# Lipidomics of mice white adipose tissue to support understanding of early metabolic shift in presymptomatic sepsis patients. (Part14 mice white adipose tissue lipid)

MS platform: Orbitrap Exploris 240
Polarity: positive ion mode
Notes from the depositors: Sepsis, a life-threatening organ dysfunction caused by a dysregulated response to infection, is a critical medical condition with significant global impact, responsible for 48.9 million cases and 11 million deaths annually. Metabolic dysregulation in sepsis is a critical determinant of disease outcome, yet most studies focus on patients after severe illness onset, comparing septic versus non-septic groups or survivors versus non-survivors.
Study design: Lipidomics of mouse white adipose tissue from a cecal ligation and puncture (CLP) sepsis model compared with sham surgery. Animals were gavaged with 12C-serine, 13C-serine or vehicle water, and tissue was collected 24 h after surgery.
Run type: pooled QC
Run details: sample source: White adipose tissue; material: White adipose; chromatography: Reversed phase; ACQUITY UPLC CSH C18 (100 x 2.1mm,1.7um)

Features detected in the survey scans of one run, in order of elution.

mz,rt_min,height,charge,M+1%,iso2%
684.556,13.77,7.8e6,1,45,11
680.619,13.77,3.0e6,1,32,-
1023.219,13.77,2.5e6,1,86,104
1244.173,13.77,2.3e6,-,-,-
666.604,13.77,2.0e6,1,59,-
1043.225,13.77,1.3e6,-,-,-
711.514,13.77,1.2e6,-,-,-
1157.181,13.77,1.1e6,1,49,76
748.644,13.77,1.0e6,-,-,-
1358.305,13.77,9.8e5,-,-,-
1461.215,13.77,8.3e5,-,-,-
1099.217,13.77,8.2e5,-,-,-
1462.209,13.78,1.3e6,1,90,64
652.622,13.78,8.7e5,-,-,-
1100.301,13.78,8.6e5,-,-,-
1254.197,13.78,7.8e5,-,-,-
1349.237,13.78,7.6e5,-,-,-
1223.329,13.79,2.7e6,1,95,75
774.601,13.79,9.1e5,-,-,-
1155.184,13.79,8.1e5,1,104,-
1088.283,13.79,7.0e5,-,-,-
1344.241,13.80,1.9e6,1,122,-
666.640,13.80,1.3e6,1,68,-
868.678,13.80,1.2e6,1,64,-
622.544,13.81,2.7e6,1,45,-
594.582,13.81,1.5e6,-,-,-
723.557,13.81,1.4e6,-,-,-
576.571,13.81,8.4e5,-,-,-
718.598,13.83,5.8e6,1,49,18
1204.240,13.83,5.5e6,1,107,92
1218.256,13.83,4.5e6,1,116,107
1143.222,13.83,4.0e6,1,86,71
1108.399,13.83,3.7e6,1,105,95
1142.220,13.83,3.4e6,-,-,-
1371.164,13.83,3.3e6,1,123,89
1428.228,13.83,2.7e6,1,88,57
1370.165,13.83,2.3e6,-,-,-
632.598,13.83,1.8e6,-,-,-
810.682,13.83,1.8e6,1,56,-
696.239,13.83,1.3e6,1,59,-
1426.226,13.83,1.3e6,1,132,-
1071.220,13.83,1.2e6,1,99,65
629.195,13.83,1.1e6,-,-,-
1197.138,13.83,9.8e5,1,99,-
1120.329,13.83,9.4e5,-,-,-
1460.214,13.83,9.2e5,-,-,-
672.590,13.83,8.7e5,1,62,-
1360.299,13.83,7.6e5,-,-,-
832.663,13.83,7.3e5,-,-,-
760.644,13.83,7.3e5,-,-,-
775.665,13.83,7.0e5,-,-,-
734.629,13.83,7.0e5,-,-,-
238.099,13.83,6.8e5,-,-,-
1264.205,13.84,8.4e6,1,110,88
1278.223,13.84,7.8e6,1,101,108
815.700,13.84,4.9e6,1,52,-
692.583,13.84,4.5e6,1,40,-
1158.363,13.84,3.5e6,1,109,-
650.608,13.84,3.4e6,1,49,-
842.664,13.84,3.3e6,-,-,-
1257.106,13.84,3.1e6,1,117,-
1039.250,13.84,2.6e6,1,96,101
1134.348,13.84,2.4e6,-,-,-
1102.315,13.84,2.2e6,-,-,-
1245.132,13.84,1.9e6,-,-,-
950.200,13.84,1.6e6,1,88,45
1263.194,13.84,1.6e6,-,-,-
949.200,13.84,1.5e6,-,-,-
1085.185,13.84,1.3e6,-,-,-
1308.256,13.84,1.1e6,-,-,-
1262.194,13.84,1.1e6,-,-,-
1202.226,13.84,1.0e6,1,116,-
1106.316,13.84,1.0e6,-,-,-
697.538,13.84,9.9e5,1,62,-
1248.291,13.84,8.8e5,1,83,-
1084.184,13.84,8.5e5,-,-,-
1307.257,13.84,8.4e5,-,-,-
1247.287,13.84,7.0e5,-,-,-
1083.184,13.84,6.8e5,-,-,-
1102.202,13.84,6.8e5,-,-,-
1267.268,13.85,7.7e6,1,113,97
789.684,13.85,2.0e6,1,59,-
784.667,13.85,1.4e6,-,-,-
1193.239,13.85,9.1e5,-,-,-
337.274,13.85,7.9e5,-,-,-
684.204,13.85,6.3e5,-,-,-
1285.273,13.86,5.1e6,-,-,-
685.515,13.86,2.2e6,1,61,-
806.649,13.86,8.9e5,-,-,-
1359.303,13.86,7.1e5,-,-,-
565.567,13.86,6.6e5,-,-,-
669.543,13.87,8.1e6,1,42,12
1054.220,13.87,2.9e6,1,105,80
1068.239,13.87,2.2e6,1,107,-
1325.320,13.87,1.8e6,-,-,-
1322.328,13.87,1.5e6,1,131,-
1053.208,13.87,1.1e6,-,-,-
629.551,13.87,9.1e5,-,-,-
1052.209,13.87,8.2e5,-,-,-
1082.255,13.88,7.4e6,1,102,101
698.255,13.88,6.6e6,1,58,53
646.614,13.88,5.6e6,1,47,-
1209.274,13.88,2.1e6,-,-,-
668.593,13.88,1.8e6,-,-,-
1282.303,13.88,1.2e6,-,-,-
1141.207,13.88,1.2e6,-,-,-
685.436,13.88,8.3e5,-,-,-
1119.329,13.90,2.1e6,-,-,-
1289.271,13.90,2.0e6,-,-,-
1247.357,13.91,5.1e6,-,-,-
1261.372,13.91,4.6e6,-,-,-
1186.309,13.92,8.3e6,1,113,102
1224.197,13.92,6.5e6,3,122,-
1172.305,13.92,5.9e6,1,86,-
268.978,13.92,5.4e6,-,-,-
1205.324,13.92,5.2e6,1,70,-
285.010,13.92,4.5e6,-,-,-
1310.196,13.92,4.4e6,-,-,-
1178.294,13.92,4.1e6,1,56,-
1087.324,13.92,3.9e6,-,-,-
305.092,13.92,3.1e6,-,-,-
1164.283,13.92,2.6e6,-,-,-
445.120,13.92,2.5e6,-,-,-
305.592,13.92,2.5e6,-,-,-
305.342,13.92,2.2e6,-,-,-
415.037,13.92,2.0e6,-,-,-
1174.304,13.93,7.0e6,1,65,81
1311.195,13.93,5.7e6,1,100,103
1185.309,13.93,4.8e6,-,-,-
1372.363,13.93,3.9e6,-,-,-
1366.260,13.93,3.6e6,1,105,-
1277.310,13.93,3.2e6,-,-,-
225.043,13.93,2.8e6,-,-,-
227.452,13.93,2.6e6,-,-,-
305.841,13.93,2.4e6,-,-,-
1086.322,13.93,2.3e6,-,-,-
305.581,13.93,2.2e6,-,-,-
299.062,13.94,7.4e6,1,22,-
1162.285,13.94,2.9e6,-,-,-
371.101,13.96,3.3e6,-,-,-
308.025,13.96,2.1e6,-,-,-
227.447,13.96,1.8e6,-,-,-
1386.289,13.97,7.6e6,-,-,-
1082.377,13.97,7.3e6,1,93,78
1041.483,13.97,7.1e6,-,-,-
964.251,13.97,6.5e6,1,81,-
1041.190,13.97,6.2e6,-,-,-
963.253,13.97,5.5e6,-,-,-
937.306,13.97,4.0e6,1,79,-
1041.450,13.97,4.0e6,-,-,-
429.089,13.97,3.7e6,1,45,-
1081.362,13.97,3.7e6,-,-,-
1025.312,13.97,1.9e6,-,-,-
1341.338,13.97,1.8e6,-,-,-
260.088,13.97,1.6e6,-,-,-
223.064,13.97,1.1e6,-,-,-
983.296,13.98,3.9e6,1,96,58
936.306,13.98,3.8e6,-,-,-
982.296,13.98,3.6e6,-,-,-
1284.271,13.98,3.5e6,-,-,-
1278.224,13.98,2.3e6,1,110,108
1448.258,13.98,2.0e6,-,-,-
624.556,13.98,1.7e6,-,-,-
1027.313,13.98,1.6e6,-,-,-
1324.323,13.99,8.5e6,1,83,51
1310.299,13.99,2.2e6,-,-,-
1250.226,13.99,1.4e6,-,-,-
1375.360,13.99,1.4e6,-,-,-
738.549,14.00,3.4e6,-,-,-
1283.310,14.00,1.8e6,-,-,-
1308.298,14.00,1.8e6,-,-,-
1158.365,14.00,1.8e6,1,75,90
681.484,14.00,1.5e6,-,-,-
926.270,14.00,1.4e6,-,-,-
851.252,14.00,1.4e6,-,-,-
1265.371,14.00,1.4e6,-,-,-
1429.241,14.00,9.5e5,-,-,-
966.317,14.01,3.9e6,-,-,-
968.316,14.01,3.5e6,1,67,-
1280.312,14.01,1.9e6,1,80,-
735.554,14.01,1.9e6,-,-,-
949.199,14.01,1.8e6,1,71,73
850.251,14.01,1.5e6,-,-,-
1152.315,14.01,1.2e6,-,-,-
744.243,14.01,8.8e5,-,-,-
765.578,14.01,8.6e5,-,-,-
238.099,14.01,8.0e5,-,-,-
1208.304,14.02,7.6e6,-,-,-
730.598,14.02,6.2e6,1,42,-
1117.341,14.02,5.6e6,1,74,49
1081.234,14.02,3.9e6,1,69,35
1080.240,14.02,3.3e6,-,-,-
1095.216,14.02,2.8e6,1,81,104
1199.138,14.02,2.6e6,1,80,-
1202.225,14.02,2.3e6,1,120,-
1197.140,14.02,2.0e6,1,103,-
1039.251,14.02,2.0e6,-,-,-
786.661,14.02,1.8e6,1,42,-
1178.383,14.02,1.7e6,-,-,-
876.266,14.02,1.5e6,1,84,75
